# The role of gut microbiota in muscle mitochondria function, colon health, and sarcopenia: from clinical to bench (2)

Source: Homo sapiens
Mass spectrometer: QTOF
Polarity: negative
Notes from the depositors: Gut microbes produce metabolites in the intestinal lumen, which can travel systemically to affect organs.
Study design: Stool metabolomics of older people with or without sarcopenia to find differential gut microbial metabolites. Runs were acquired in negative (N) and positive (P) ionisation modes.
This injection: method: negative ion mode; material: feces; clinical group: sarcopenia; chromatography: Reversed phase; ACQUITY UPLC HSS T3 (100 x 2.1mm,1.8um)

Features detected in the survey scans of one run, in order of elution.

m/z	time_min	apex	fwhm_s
243.899	6.00	9.6e2	8
198.907	6.00	4.4e2	13
224.826	6.00	3.9e2	13
194.956	6.00	3.3e2	2
268.954	6.00	3.1e2	14
464.300	6.01	1.3e3	3
225.926	6.01	1.3e3	13
257.082	6.01	5.7e2	2
197.904	6.01	5.4e2	13
465.294	6.01	4.0e2	5
201.025	6.01	3.8e2	15
429.245	6.02	5.6e2	12
551.393	6.02	4.0e2	2
527.351	6.02	3.9e2	3
213.150	6.02	3.6e2	6
554.368	6.03	4.5e2	2
299.113	6.03	3.1e2	6
343.212	6.03	5.8e2	6
222.830	6.03	4.7e2	27
520.327	6.04	6.0e2	3
414.230	6.04	5.6e2	8
284.070	6.04	4.1e2	3
349.092	6.05	1.4e3	4
185.154	6.05	9.1e2	3
503.254	6.05	7.8e2	3
336.103	6.05	7.4e2	3
380.189	6.05	5.6e2	3
478.315	6.05	5.4e2	3
381.084	6.05	4.2e2	2
292.139	6.06	1.3e3	4
393.979	6.06	1.2e3	4
365.059	6.06	1.2e3	4
265.120	6.06	1.1e3	4
519.224	6.06	1.1e3	3
365.117	6.06	5.9e2	2
570.362	6.06	5.5e2	3
287.100	6.06	5.4e2	2
582.212	6.06	5.3e2	2
267.118	6.06	4.5e2	2
598.184	6.06	4.4e2	2
